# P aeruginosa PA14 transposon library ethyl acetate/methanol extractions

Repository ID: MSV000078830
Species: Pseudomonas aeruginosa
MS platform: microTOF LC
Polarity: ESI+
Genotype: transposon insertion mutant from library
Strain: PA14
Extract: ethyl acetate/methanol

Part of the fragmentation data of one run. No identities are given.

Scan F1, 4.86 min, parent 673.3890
129.0547	97
169.0535	108
211.1250	223
235.1664	144
251.0953	137
286.1879	111
300.2331	108
315.1054	999
330.2821	147
333.1095	270
381.2675	802
382.2719	158
503.2462	579
527.3157	586

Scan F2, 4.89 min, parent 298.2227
158.0549	39
159.0692	301
160.0727	93
172.0763	272
173.0882	82
175.0644	42
184.0764	170
185.0833	143
186.0865	59
198.0894	55
210.0946	71
228.1335	34
296.2049	75
298.2187	999

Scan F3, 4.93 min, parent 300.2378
158.0563	24
159.0672	469
160.0733	65
168.0851	50
169.0782	30
172.0767	414
173.0825	75
175.0584	47
184.0770	346
185.0809	253
186.0880	116
198.0942	51
213.1112	28
298.2166	999

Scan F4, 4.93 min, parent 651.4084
85.0313	50
97.0671	48
111.0460	68
111.1173	67
135.1179	355
153.0557	57
153.1286	999
154.1297	79
171.1386	875
172.1434	55
189.1495	120
239.0918	164
257.1066	52
275.1115	54

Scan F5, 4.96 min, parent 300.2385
130.0681	20
158.0610	34
159.0673	303
160.0735	61
168.0821	71
172.0750	298
173.0830	37
183.0665	26
184.0773	301
185.0824	167
186.0896	113
198.0922	49
214.1335	27
298.2174	999

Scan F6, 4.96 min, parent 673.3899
211.1302	198
221.1032	100
253.0991	115
305.1203	151
315.1088	999
333.1155	168
357.1845	103
381.2675	762
382.2696	139
383.2598	95
503.2402	207
504.2468	177
527.3201	496
528.3157	124

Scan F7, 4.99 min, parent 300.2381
158.0601	29
159.0689	692
160.0725	72
168.0822	41
172.0770	438
173.0839	83
175.0634	26
184.0775	306
185.0828	177
186.0904	76
198.0935	31
214.1208	19
228.1412	29
298.2167	999

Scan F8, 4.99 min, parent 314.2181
146.0629	402
158.0615	123
159.0683	578
172.0741	278
173.0801	107
174.0593	144
175.0624	999
184.0783	141
185.0804	172
186.0616	244
188.0720	772
189.0778	165
198.0910	545
312.2288	630

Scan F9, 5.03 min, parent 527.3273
175.0561	191
187.0612	236
201.0066	168
203.0995	163
211.1300	982
245.0921	208
300.2665	174
302.1581	163
355.1275	168
357.1941	606
358.1930	354
381.2603	999
382.2808	168
453.2550	163

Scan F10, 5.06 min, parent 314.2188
146.0603	288
159.0690	999
160.0727	175
162.0555	244
172.0767	309
174.0590	228
175.0628	978
184.0727	161
186.0865	224
188.0709	415
189.0768	146
198.0906	153
298.2155	142
312.2296	666

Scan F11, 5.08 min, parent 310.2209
146.0603	251
154.0703	195
159.0690	999
160.0770	201
172.0796	691
173.0884	226
175.0646	251
184.0760	377
186.0810	346
188.0699	270
198.0941	496
211.0974	232
224.1084	333
310.2226	584

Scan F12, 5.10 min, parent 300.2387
159.0696	263
160.0727	26
161.0793	7
168.0818	18
172.0767	130
173.0833	30
183.0660	8
184.0775	216
185.0847	119
186.0891	53
198.0929	22
199.0934	8
298.2184	489
300.2345	999

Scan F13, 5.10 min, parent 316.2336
146.0599	95
158.0617	69
159.0700	472
162.0561	93
172.0775	200
173.0843	78
174.0571	68
175.0636	303
176.0725	94
184.0754	100
186.0900	186
188.0716	214
198.0933	68
314.2129	999

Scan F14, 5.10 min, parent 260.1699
130.0634	164
146.0604	305
147.0712	807
162.0508	135
174.0542	164
175.0633	999
176.0636	192
188.0723	649
258.1429	79

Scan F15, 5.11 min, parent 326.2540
128.0505	125
146.0551	125
150.0309	125
159.0677	443
160.0750	286
172.0771	842
175.0563	184
184.0769	521
185.0833	129
186.0915	157
198.0913	341
199.0960	243
323.8531	216
324.2348	999

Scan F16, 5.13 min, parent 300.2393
158.0592	28
159.0690	999
160.0742	149
168.0804	64
172.0768	567
173.0827	119
184.0767	569
185.0834	205
186.0912	116
198.0913	80
298.2180	963

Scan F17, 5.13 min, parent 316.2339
146.0608	27
158.0592	70
159.0689	276
160.0716	46
162.0562	113
172.0765	162
175.0643	135
186.0920	83
188.0726	75
202.0957	28
214.1221	26
298.2168	46
314.2125	300
316.2298	999

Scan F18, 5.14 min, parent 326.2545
159.0697	152
160.0772	97
161.0784	50
169.0784	39
172.0769	413
172.9640	53
173.0841	133
184.0806	141
186.0908	108
198.0909	183
199.0985	61
200.8078	39
324.2329	436
326.2504	999

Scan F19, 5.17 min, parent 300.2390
157.0350	40
158.0590	47
159.0692	999
160.0719	274
172.0777	633
173.0818	185
175.0621	59
184.0767	210
185.0786	124
186.0856	103
198.0891	55
202.0377	34
228.1332	86
298.2152	494

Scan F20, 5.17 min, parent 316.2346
146.0612	167
147.0643	102
159.0678	999
160.0735	165
162.0551	347
163.0577	116
172.0755	304
174.0598	96
175.0615	340
186.0912	343
188.0714	233
189.0760	99
216.0976	102
314.2096	664

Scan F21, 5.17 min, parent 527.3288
98.9790	58
153.1221	67
169.0438	149
185.0092	58
187.0579	72
211.1304	673
212.1472	53
248.0641	57
263.0197	75
357.1887	896
358.1870	75
381.2608	999
382.2695	119
453.2812	53

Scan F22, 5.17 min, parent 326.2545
159.0680	235
160.0761	196
161.0781	81
172.0735	815
173.0831	233
183.0650	61
184.0753	435
185.0802	57
186.0905	117
198.0905	367
199.0968	125
212.1040	63
226.1256	58
324.2327	999

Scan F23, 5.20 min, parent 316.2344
144.0497	91
146.0619	79
158.0588	139
159.0685	999
162.0542	256
172.0725	244
175.0651	396
186.0904	202
188.0693	189
189.0781	127
200.1034	103
214.1264	111
298.2138	88
314.2116	433

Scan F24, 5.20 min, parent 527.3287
154.1331	82
169.0449	82
187.0573	103
211.1279	999
212.1338	110
287.1261	123
314.0943	121
357.1875	990
358.1898	149
381.2585	823
382.2617	233
387.0168	75
415.2237	82
495.9259	119

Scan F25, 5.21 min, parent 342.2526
126.9776	304
137.1344	421
158.0645	539
159.0682	646
160.0765	695
163.1392	333
170.0989	411
172.0787	627
176.0690	392
184.0826	842
186.0629	431
198.0953	549
210.0832	362
340.2302	999

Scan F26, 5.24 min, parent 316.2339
146.0617	113
158.0604	117
159.0664	999
160.0711	136
162.0551	294
172.0759	272
175.0632	407
176.0684	173
184.0739	70
186.0900	366
188.0702	274
202.0856	71
298.2144	208
314.2129	397

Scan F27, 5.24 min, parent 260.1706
105.0551	154
133.0527	159
146.0599	241
147.0692	481
175.0669	999
176.0687	507
188.0771	353
196.0668	97
200.1035	159
200.1846	149
256.7723	128
258.1469	282

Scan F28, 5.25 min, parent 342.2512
92.0536	378
135.1192	310
144.0411	310
146.0599	378
158.0609	737
159.0696	689
172.0681	999
174.0535	359
198.0979	611
200.1035	378
240.2377	495
242.1223	310
244.1245	407
324.2308	495

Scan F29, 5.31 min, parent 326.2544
159.0667	360
160.0713	108
172.0782	999
173.0859	78
184.0787	186
185.0849	69
186.0916	92
187.0957	62
198.0853	200
199.1004	78
200.1055	78
212.1076	91
228.1333	76
324.2337	680

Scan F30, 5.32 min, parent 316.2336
146.0645	309
159.0728	199
160.0767	245
172.0717	237
175.0628	783
186.0573	241
188.0714	838
202.0831	406
209.0831	161
223.1643	140
227.1008	216
245.1017	161
260.0512	140
314.2173	999

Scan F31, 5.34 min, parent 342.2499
146.0290	136
158.0638	258
159.0701	999
160.0765	267
173.0795	277
175.0558	206
176.0690	136
185.0437	136
211.1060	141
216.1053	235
228.1423	127
230.1108	206
254.1745	127
272.1524	131

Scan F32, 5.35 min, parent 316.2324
128.0485	63
138.9991	61
147.0706	116
156.0858	61
160.0765	63
170.0986	328
172.0796	55
175.0619	351
176.0645	116
186.0725	61
188.0672	116
207.0326	55
263.1125	66
314.2168	999

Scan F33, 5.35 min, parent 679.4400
83.0813	88
95.0867	96
111.0502	186
129.0544	169
135.1188	160
153.1283	999
163.1497	449
171.1379	725
175.0640	114
181.1592	513
182.1623	228
199.1708	692
275.1218	134
293.1230	142

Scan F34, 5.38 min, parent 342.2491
156.0859	115
159.0662	272
160.0719	133
162.0583	121
172.0764	136
175.0620	100
188.0671	197
200.1068	133
210.0841	118
229.1354	100
254.1542	127
258.1427	118
324.2139	121
342.2456	999

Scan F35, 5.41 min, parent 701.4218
182.9990	82
211.1306	299
315.1067	913
316.1115	100
333.1226	142
357.1861	98
409.1722	82
409.2923	999
410.2941	299
503.2374	213
504.2422	149
531.2806	89
555.3490	285
557.3482	93

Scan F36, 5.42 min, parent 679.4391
107.0902	133
135.1197	268
147.0633	255
153.0581	151
153.1282	971
163.1491	537
171.1373	999
181.1595	952
189.1476	146
199.1707	864
200.1755	135
239.0925	301
257.1082	166
293.1269	232

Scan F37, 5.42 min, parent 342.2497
133.0531	169
159.0683	999
162.0609	431
163.0664	169
172.0793	293
173.0827	300
175.0658	431
184.0744	212
188.0737	181
189.0715	169
196.0763	406
200.1147	194
254.1548	231
324.2291	231

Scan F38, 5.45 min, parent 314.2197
132.0552	69
143.0869	93
174.0556	88
175.0641	999
176.0643	148
186.0601	206
188.0655	102
199.0686	91
212.0801	96
244.1352	77
272.2040	220
296.3292	181
297.3249	82
314.2162	988

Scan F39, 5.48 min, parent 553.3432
135.1268	169
152.0515	127
158.9980	232
161.1349	148
182.9949	301
185.0180	106
211.1316	386
295.1195	116
357.1867	999
383.2061	211
407.2797	819
408.2921	232
409.2973	132
551.3449	201

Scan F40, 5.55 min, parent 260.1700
146.0646	111
147.0712	111
148.0700	95
161.0462	145
174.0542	168
175.0631	999
176.0674	236
176.1458	95
186.0515	362
187.0646	114
188.0704	252
196.0854	111
228.0954	91
258.1426	80

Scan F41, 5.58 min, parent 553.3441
163.1476	37
187.0583	56
211.1330	267
212.1335	63
220.1375	37
357.1877	522
358.1857	70
385.2275	42
406.3242	43
407.2742	354
408.2792	103
409.2838	87
535.3151	39
553.3381	999

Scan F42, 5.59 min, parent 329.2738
159.0660	361
160.0687	361
172.0750	999
173.0798	284
174.0622	174
186.1033	251
188.0726	174
198.0887	309
228.1431	219
270.1797	187
287.1482	174
306.1817	180
326.2479	683
327.2620	232

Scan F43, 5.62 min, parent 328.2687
159.0693	266
160.0685	53
172.0740	88
174.0872	45
184.0839	88
186.0861	165
199.0950	46
214.0892	46
235.0976	49
278.9236	52
325.2046	43
326.2471	304
326.3724	39
328.2658	999

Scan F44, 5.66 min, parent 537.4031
136.1139	116
153.1314	218
154.1320	155
156.9711	116
181.1603	313
200.1758	306
228.1814	106
284.1747	127
310.2320	127
312.1322	98
326.3206	98
340.3192	246
497.2951	116
537.3950	999

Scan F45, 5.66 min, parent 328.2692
159.0692	974
160.0587	99
172.0749	394
174.0452	129
183.0723	116
184.0771	394
185.0843	211
186.0885	124
186.2162	108
189.0361	87
214.1301	133
227.0999	124
261.1727	87
326.2463	999

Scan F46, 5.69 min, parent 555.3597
85.0267	107
147.0787	110
187.0553	117
209.0925	110
211.1357	338
239.1604	420
270.1799	171
280.1923	128
294.9446	110
357.1871	846
385.2215	466
409.2949	999
411.2374	224
423.1982	121

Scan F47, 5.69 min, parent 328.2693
159.0669	137
168.0859	29
169.0784	50
172.0723	109
175.9088	29
184.0784	161
185.0802	50
186.0911	65
188.0999	29
196.0762	53
212.8883	48
215.2008	42
326.2496	446
328.2646	999

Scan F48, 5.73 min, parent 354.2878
109.1045	198
143.0867	301
159.0679	157
165.1646	151
172.0771	999
173.0882	458
175.0643	157
186.0877	534
211.0786	198
225.1110	253
229.1357	192
256.0991	239
284.2072	219
299.2289	164

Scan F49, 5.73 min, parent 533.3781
107.0831	172
121.1023	152
135.1193	269
136.1214	183
153.1275	999
154.1334	66
163.1468	311
171.1378	224
181.1602	861
182.1660	138
199.1691	444
200.1669	123
398.2576	71
518.8389	71

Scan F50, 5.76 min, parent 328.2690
146.0291	77
159.0620	217
172.0865	97
173.0795	74
182.0990	70
186.0985	80
190.0314	80
216.1270	187
227.0945	67
228.1330	67
245.1231	77
256.1394	84
326.2463	277
328.2679	999

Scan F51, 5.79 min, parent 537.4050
112.1209	165
115.0758	143
135.1151	129
153.1292	999
154.1294	369
163.1465	326
164.1556	190
171.1380	279
172.1451	240
181.1573	362
182.1615	283
199.1710	347
251.0448	200
340.3126	226

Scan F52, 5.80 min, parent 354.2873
160.0768	43
172.0764	346
184.1349	98
186.0897	46
230.1016	65
293.2394	61
352.2616	72
354.2831	999

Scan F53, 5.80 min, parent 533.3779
81.0700	125
83.0850	96
109.1002	107
121.1009	87
135.1175	342
139.1120	78
153.1283	999
163.1488	895
164.1522	180
171.1374	675
172.1420	85
181.1600	965
182.1641	116
199.1698	454

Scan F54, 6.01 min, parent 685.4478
167.1121	51
227.1820	60
239.2309	84
287.1922	99
313.2943	65
338.2066	48
351.2352	75
353.2654	999
354.2711	236
496.2753	39
608.5511	48
641.0814	48
683.1766	68

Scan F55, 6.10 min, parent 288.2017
147.0655	155
158.0590	220
159.0682	175
172.0749	178
174.0537	247
175.0650	815
176.0687	226
184.0742	175
186.0550	999
187.0589	303
188.0674	291
200.0767	146
202.0740	187
286.1804	833

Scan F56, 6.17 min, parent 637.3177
147.1214	159
161.1350	92
239.0462	136
295.1088	69
333.8246	73
337.0232	522
393.0816	368
394.0779	115
469.1142	98
525.1852	230
526.1866	119
581.2448	999
582.2370	234
634.4644	61

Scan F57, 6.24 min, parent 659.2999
289.0202	69
338.8747	91
383.1534	106
551.3258	55
583.2531	73
607.3875	106
637.3260	77
659.2933	999

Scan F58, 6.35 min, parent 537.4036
85.1091	861
91.0599	999
258.1642	777
270.1804	694
517.7665	888
534.3730	972
535.3606	805

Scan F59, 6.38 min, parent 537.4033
149.0098	647
153.0908	823
157.9391	823
251.1864	999
257.2635	970
286.1881	617
449.1933	617
455.3607	588
474.3096	735
481.3595	735
496.2811	882
497.3193	558

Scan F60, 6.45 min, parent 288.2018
146.0623	161
147.0643	60
159.0622	119
162.0552	60
172.0749	149
174.0537	131
175.0618	590
176.0692	210
186.0570	590
188.0695	166
189.0712	67
201.0786	92
286.1819	454
288.1991	999

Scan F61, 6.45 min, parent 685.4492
164.0851	519
167.9994	399
211.1988	679
405.2069	380
440.2050	999
452.0880	419
593.4553	500

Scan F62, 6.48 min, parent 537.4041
232.2145	130
247.2524	113
264.2002	194
288.1974	178
362.1891	119
369.2173	216
481.2900	124
496.3008	999
497.3049	427
498.3097	140
523.2775	135

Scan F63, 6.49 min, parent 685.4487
233.1187	43
266.0371	39
272.1114	53
277.2452	72
308.0365	61
337.1640	43
343.0057	45
369.1852	59
439.1996	53
554.3284	39
685.4437	999

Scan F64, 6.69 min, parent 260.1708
119.0752	51
132.0914	64
146.0562	73
147.0685	181
175.0626	999
176.0650	81
177.0684	129
186.0509	59
188.0760	78
258.1432	51

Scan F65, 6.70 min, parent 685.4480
183.0636	999
260.1641	714
336.1687	742
376.2098	685
495.2805	371
496.2810	542
608.3756	685
656.3380	542

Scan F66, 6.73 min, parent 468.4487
116.0554	98
128.1511	119
172.1143	504
286.0316	64
289.9738	81
294.0144	64
297.2912	88
311.2961	579
312.2983	125
328.3175	112
368.3491	999
369.0371	64
369.3501	227
465.3320	58

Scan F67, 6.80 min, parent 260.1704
104.0514	73
132.0547	47
146.0577	196
147.0677	205
174.0534	78
175.0635	999
188.0731	52
197.1212	73
201.0692	68
258.1838	80

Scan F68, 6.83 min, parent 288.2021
130.0701	147
146.0582	205
147.0629	192
159.0700	122
175.0649	865
176.0689	256
186.0607	865
187.0954	192
188.0667	974
194.0372	122
202.0737	135
286.1804	999

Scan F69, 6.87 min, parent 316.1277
107.0504	202
135.0748	262
154.0170	210
175.0662	317
176.0691	258
186.0576	194
188.0744	420
196.0758	222
260.0568	999
261.0543	230
262.0554	519
301.2350	166
314.2133	389
316.1231	194

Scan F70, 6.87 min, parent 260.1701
146.0628	202
147.0646	255
159.0674	128
175.0624	999
186.0495	75
187.0607	106
188.0645	212
189.0784	78
258.1450	118

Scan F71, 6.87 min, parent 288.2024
146.0599	110
147.0688	103
148.0695	63
156.0859	66
161.0457	63
174.0536	128
175.0646	999
186.0557	605
188.0705	471
189.0755	126
200.0675	217
201.1005	56
214.0706	61
286.1801	764

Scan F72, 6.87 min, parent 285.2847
115.0551	182
146.0626	243
147.0694	521
174.0545	226
175.0599	938
184.0740	130
186.0558	999
187.0567	152
188.0705	473
198.0953	174
201.0785	235
202.0863	239
212.1074	130
241.1165	130

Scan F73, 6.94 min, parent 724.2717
359.0434	122
399.0703	64
415.1049	63
627.1628	54
667.2002	154
668.2039	44
669.2014	67
683.2316	999
684.2318	380
685.2300	288
685.4306	47
686.2274	89
721.3493	73
722.3500	48

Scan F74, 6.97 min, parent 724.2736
333.0239	40
335.0320	31
359.0528	82
399.0668	31
433.1264	58
627.1620	58
667.1983	150
668.2043	56
669.2040	56
683.2338	999
684.2333	296
685.2296	443
685.4415	51
686.2281	88

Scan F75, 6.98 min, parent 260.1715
144.0870	97
147.0672	76
158.0589	97
162.0583	58
172.0748	58
174.0536	91
175.0642	999
176.0662	70
177.0685	91
186.0581	106
188.0713	112
199.0951	76
258.1711	100

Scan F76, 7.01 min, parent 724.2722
247.0717	59
287.1051	83
388.2702	78
399.0774	79
415.1080	58
667.1971	154
668.2010	125
669.2024	58
683.2306	999
684.2213	325
685.2272	349
685.4312	104
686.2292	87
721.3607	132

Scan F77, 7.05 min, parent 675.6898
97.1045	48
123.1199	68
125.0956	48
163.1501	76
205.2001	51
226.2113	57
268.2729	48
286.1867	46
303.3101	141
304.2987	47
321.3123	267
322.3221	95
338.3409	999
339.3436	318

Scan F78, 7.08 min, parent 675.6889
83.0848	72
125.0959	55
135.1128	87
219.2079	64
233.2251	86
240.2365	61
254.2483	64
282.2728	72
303.3069	220
304.3062	122
321.3146	291
322.3136	164
338.3436	999
339.3496	268

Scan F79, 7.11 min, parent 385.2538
102.0140	268
118.9773	51
145.9680	12
160.9966	607
162.0020	22
162.9950	36
231.1022	32
232.0915	11
273.1224	999
274.1253	175
275.1199	74
385.2485	317

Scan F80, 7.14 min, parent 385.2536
102.0135	252
103.0111	14
118.9759	56
120.9690	14
160.9962	746
161.9955	32
162.9925	57
231.1010	40
273.1212	999
274.1228	196
275.1195	106

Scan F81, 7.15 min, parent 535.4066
122.0708	285
123.1152	409
222.0710	238
223.1320	999
245.2318	295
279.1548	285
314.2834	495
323.1740	305
390.2093	276
465.1372	266
478.7340	447
520.4085	276
532.3755	266
533.3707	361

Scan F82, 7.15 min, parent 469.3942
81.0717	348
95.0869	200
102.0912	243
116.0560	999
117.0602	252
172.1137	756
189.1679	182
260.1646	304
288.2187	226
311.2888	217
315.2258	191
427.3113	243
454.2596	235

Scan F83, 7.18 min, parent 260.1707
118.0620	28
130.0662	24
134.0914	25
146.0610	78
147.0710	42
159.0621	34
175.0615	258
176.0717	77
186.0574	40
188.0733	119
189.0762	36
200.1035	27
258.1447	36
260.1668	999

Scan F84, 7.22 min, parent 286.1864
128.0499	78
146.0580	221
147.0680	163
159.0687	104
174.0534	136
175.0626	830
176.0636	102
184.0765	85
186.0555	999
188.0684	321
189.0796	85
202.0860	93
228.1083	80
284.3355	91

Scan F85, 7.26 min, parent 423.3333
210.0695	95
240.1666	49
365.2621	51
391.2530	47
394.3352	56
407.2981	127
421.3493	51
423.3277	999

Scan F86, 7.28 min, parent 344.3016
79.0584	437
174.0535	359
187.0519	406
192.1507	422
202.1100	344
230.1546	265
240.2388	531
291.9413	312
314.2483	578
316.1648	437
328.2609	515
329.2744	999
330.2814	328
342.2415	734

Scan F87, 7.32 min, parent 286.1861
130.0627	91
132.0473	108
146.0618	153
147.0860	108
174.0533	104
175.0623	839
184.0780	72
185.0869	88
186.0566	999
188.0704	555
202.0886	160
203.0987	72
228.0943	91
284.3304	82

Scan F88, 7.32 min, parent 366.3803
109.0976	79
284.2959	999
284.7635	61
285.2966	103
341.0002	47

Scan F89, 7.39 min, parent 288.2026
132.0764	72
133.0524	67
174.0390	80
175.0581	564
176.0647	96
184.0735	72
186.0513	898
187.0515	78
187.1474	62
188.0713	347
189.0705	132
190.0885	78
214.0886	142
286.1776	999

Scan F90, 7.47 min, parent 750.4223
245.9992	54
254.0717	52
319.0372	74
321.1811	49
388.1946	49
447.1525	52
505.3358	57
627.2880	109
653.2848	59
693.3515	89
709.3719	999
710.3760	329
711.3695	354
712.3747	188

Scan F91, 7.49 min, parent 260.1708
142.0661	157
146.0632	142
147.0677	250
161.1177	122
175.0604	999
176.0692	132
188.0683	255
189.0877	132
202.0910	113
